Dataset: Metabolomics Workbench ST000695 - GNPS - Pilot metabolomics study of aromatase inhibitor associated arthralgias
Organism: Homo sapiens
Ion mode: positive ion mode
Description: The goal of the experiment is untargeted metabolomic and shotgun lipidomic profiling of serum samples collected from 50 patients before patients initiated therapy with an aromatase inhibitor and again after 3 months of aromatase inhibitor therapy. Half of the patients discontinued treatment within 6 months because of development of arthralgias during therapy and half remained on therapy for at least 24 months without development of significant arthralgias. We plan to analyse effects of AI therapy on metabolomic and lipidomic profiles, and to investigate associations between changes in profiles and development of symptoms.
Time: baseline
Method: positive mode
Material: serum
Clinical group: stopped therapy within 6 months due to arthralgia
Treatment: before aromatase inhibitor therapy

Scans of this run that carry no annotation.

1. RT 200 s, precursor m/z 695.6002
mz <- c(351.308, 695.603, 411.044, 217.016, 350.308, 59.062, 635.460, 184.072, 429.048, 635.415, 351.186, 678.271, 635.510)
RelativeIntensity <- c(100, 32, 13, 8, 8, 5, 5, 5, 3, 3, 2, 2, 2)

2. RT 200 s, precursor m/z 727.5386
mz <- c(667.517, 607.497, 443.266, 323.224, 727.542, 383.249, 309.208, 341.236, 685.527, 327.219, 686.486)
RelativeIntensity <- c(100, 22, 21, 17, 16, 12, 10, 5, 4, 4, 2)

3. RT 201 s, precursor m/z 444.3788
mz <- c(444.380, 59.063, 324.228, 310.210, 342.238, 384.260, 328.223, 323.218, 323.231, 250.174, 384.220, 383.255, 309.213, 100.113, 427.312)
RelativeIntensity <- c(100, 69, 12, 7, 6, 3, 3, 2, 2, 2, 2, 2, 2, 1, 1)

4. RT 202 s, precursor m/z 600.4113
mz <- c(600.411, 220.177, 219.173, 221.181, 222.183, 547.496, 583.402, 540.247, 583.373, 547.525, 481.127, 322.239, 540.224, 529.485, 583.427, 133.084, 515.208, 458.325)
RelativeIntensity <- c(100, 69, 46, 42, 17, 11, 9, 6, 5, 5, 3, 3, 3, 3, 2, 2, 2, 2)

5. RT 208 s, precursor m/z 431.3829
mz <- c(431.383, 237.083, 195.035, 116.968, 244.190, 228.198, 244.251, 312.304, 371.232, 163.147, 227.162, 147.116, 181.161, 413.324, 414.357, 413.344, 173.134, 193.159, 134.973, 175.155, 414.299, 229.232, 310.971, 161.039, 414.274, 211.162, 209.154, 317.302)
RelativeIntensity <- c(100, 81, 45, 10, 10, 8, 7, 7, 5, 5, 5, 4, 4, 4, 4, 4, 4, 4, 3, 3, 3, 3, 3, 3, 2, 2, 2, 2)

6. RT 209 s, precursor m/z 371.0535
mz <- c(371.055, 195.036, 329.006, 59.063, 116.969, 310.976, 268.269, 134.979, 268.946, 354.241, 311.003, 184.852)
RelativeIntensity <- c(100, 94, 37, 34, 31, 17, 7, 6, 6, 4, 3, 3)

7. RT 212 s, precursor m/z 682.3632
mz <- c(682.366, 637.339, 353.180, 581.275, 665.322, 665.353, 119.086, 531.283, 133.067, 411.171, 665.290, 525.217, 59.063, 237.167, 637.378, 581.255, 429.190, 609.273, 608.242, 637.368, 353.215, 531.267)
RelativeIntensity <- c(100, 29, 6, 5, 5, 5, 4, 3, 2, 2, 2, 2, 2, 1, 1, 1, 1, 1, 1, 1, 1, 1)

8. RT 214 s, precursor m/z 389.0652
mz <- c(195.036, 116.968, 371.054, 389.062, 134.978, 152.988)
RelativeIntensity <- c(100, 26, 23, 7, 3, 2)

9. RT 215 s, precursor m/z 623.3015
mz <- c(623.297, 59.063, 195.041)
RelativeIntensity <- c(100, 12, 1)

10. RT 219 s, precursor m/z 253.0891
mz <- c(195.036, 116.968, 59.063, 253.089, 134.979)
RelativeIntensity <- c(100, 58, 38, 15, 6)

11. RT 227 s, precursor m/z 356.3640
mz <- c(59.062, 356.359, 298.310, 253.139, 339.263, 339.349, 339.332, 249.191)
RelativeIntensity <- c(100, 42, 10, 8, 6, 4, 4, 3)

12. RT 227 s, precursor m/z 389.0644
mz <- c(195.035, 116.968, 371.054, 389.065, 134.977)
RelativeIntensity <- c(100, 25, 16, 7, 4)

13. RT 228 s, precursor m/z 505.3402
mz <- c(505.341, 59.063, 195.038, 133.083, 447.392, 133.071, 116.978, 429.352)
RelativeIntensity <- c(100, 26, 6, 5, 3, 2, 2, 1)

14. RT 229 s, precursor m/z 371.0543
mz <- c(371.056, 195.038, 116.967, 59.063, 353.056, 268.260, 293.022, 329.003, 232.977, 134.975, 110.106)
RelativeIntensity <- c(100, 74, 38, 33, 17, 16, 13, 8, 8, 7, 3)

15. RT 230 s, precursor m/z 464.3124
mz <- c(447.285, 464.314, 423.322, 165.090, 429.368, 181.028, 267.265, 447.116, 447.377, 360.026, 341.008, 343.011)
RelativeIntensity <- c(100, 39, 30, 14, 14, 10, 5, 4, 3, 3, 3, 2)

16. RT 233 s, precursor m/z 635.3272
mz <- c(635.327, 579.258, 523.202, 219.176, 361.102, 223.056, 163.111, 523.181, 223.044, 597.407, 467.130, 411.069)
RelativeIntensity <- c(100, 20, 12, 7, 5, 2, 2, 2, 1, 1, 1, 1)

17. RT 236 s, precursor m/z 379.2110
mz <- c(326.235, 362.257, 214.953, 149.024, 251.202, 344.241, 308.221, 258.965, 256.960, 232.966, 215.179, 233.190, 274.977, 172.942, 101.060, 196.942, 81.077, 71.085, 318.974, 257.001, 249.081, 195.038, 109.103, 154.933, 275.012, 258.942, 250.086, 76.042)
RelativeIntensity <- c(100, 86, 64, 48, 25, 25, 23, 15, 12, 11, 10, 10, 8, 7, 7, 7, 6, 6, 6, 5, 5, 4, 4, 4, 4, 4, 4, 3)

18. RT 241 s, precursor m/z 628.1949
mz <- c(371.101, 355.069, 628.195, 445.120, 223.063, 429.090, 281.052, 266.999, 341.017, 593.153, 297.082, 611.158, 285.009, 207.033, 299.060, 611.327, 241.074, 359.025, 73.047, 225.043, 268.979)
RelativeIntensity <- c(100, 85, 56, 32, 23, 16, 15, 14, 13, 8, 8, 4, 4, 4, 4, 3, 3, 3, 2, 2, 2)

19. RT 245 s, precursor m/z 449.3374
mz <- c(449.338, 59.062, 432.330, 389.330, 386.337, 417.338, 195.033, 330.933, 326.940, 344.962, 199.173)
RelativeIntensity <- c(100, 65, 6, 4, 4, 3, 3, 2, 2, 2, 1)

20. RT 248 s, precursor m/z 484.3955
mz <- c(484.393, 467.325, 159.120, 101.063, 449.411, 323.229, 59.063, 285.179, 217.141, 195.036, 225.061, 59.052)
RelativeIntensity <- c(100, 34, 18, 11, 9, 6, 6, 6, 5, 5, 3, 2)

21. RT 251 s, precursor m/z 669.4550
mz <- c(219.173, 279.104, 596.361, 279.088, 59.064, 203.144, 633.232, 143.084, 195.037, 163.116)
RelativeIntensity <- c(100, 27, 23, 23, 16, 9, 8, 8, 7, 2)

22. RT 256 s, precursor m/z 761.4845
mz <- c(761.484, 219.175, 744.457, 184.074, 179.109, 743.546, 632.342, 688.395, 701.306, 701.242, 701.395, 282.057, 341.006, 744.377, 185.078, 221.191, 655.230, 576.254, 431.086, 744.591)
RelativeIntensity <- c(100, 68, 21, 11, 6, 6, 6, 4, 4, 3, 3, 2, 2, 2, 2, 2, 2, 2, 2, 1)

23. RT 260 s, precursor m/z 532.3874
mz <- c(195.035, 116.967, 352.251, 411.287, 351.258, 412.291, 435.357, 497.371, 515.366, 370.265)
RelativeIntensity <- c(100, 12, 6, 4, 3, 3, 3, 3, 2, 2)

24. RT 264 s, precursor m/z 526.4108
mz <- c(526.418, 177.090, 327.188, 133.065, 509.403, 133.086, 89.059, 509.376, 375.256, 509.174, 491.377, 491.434, 473.462, 422.178, 101.060)
RelativeIntensity <- c(100, 50, 24, 7, 4, 3, 3, 2, 2, 2, 1, 1, 1, 1, 1)

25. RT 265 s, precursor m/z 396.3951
mz <- c(59.063, 149.022, 396.394, 379.215, 101.061, 261.149, 249.079, 379.234, 113.132, 361.233, 71.087, 57.070)
RelativeIntensity <- c(100, 50, 34, 20, 9, 7, 6, 6, 4, 4, 3, 2)

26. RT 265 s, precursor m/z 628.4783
mz <- c(628.475, 177.090, 611.427, 371.101, 355.071, 415.245, 611.453, 223.056, 445.127, 119.086, 281.059, 133.066, 429.085, 281.141, 477.344, 297.079, 593.157, 207.031, 569.347, 266.993, 355.093, 445.110, 611.476)
RelativeIntensity <- c(100, 35, 12, 12, 10, 7, 3, 3, 2, 2, 2, 2, 2, 2, 2, 2, 1, 1, 1, 1, 1, 1, 1)

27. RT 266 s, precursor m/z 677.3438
mz <- c(677.352, 617.196, 59.062, 617.427, 184.074)
RelativeIntensity <- c(100, 34, 16, 11, 2)

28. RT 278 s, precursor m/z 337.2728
mz <- c(174.929, 295.035, 279.104, 59.060, 59.066)
RelativeIntensity <- c(100, 43, 42, 19, 19)

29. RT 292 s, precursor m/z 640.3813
mz <- c(623.313, 511.191, 567.253, 510.188, 622.312, 566.250, 455.128, 454.125, 336.181, 337.183, 280.118, 223.052, 509.184, 279.114, 272.209, 335.177)
RelativeIntensity <- c(100, 25, 24, 15, 8, 7, 5, 4, 3, 3, 3, 3, 2, 2, 2, 2)

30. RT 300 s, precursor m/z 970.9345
mz <- c(621.313, 638.333, 683.232, 776.598, 970.944, 565.241, 509.187, 350.351, 638.358, 350.341, 184.073)
RelativeIntensity <- c(100, 31, 30, 14, 12, 6, 6, 5, 5, 3, 3)
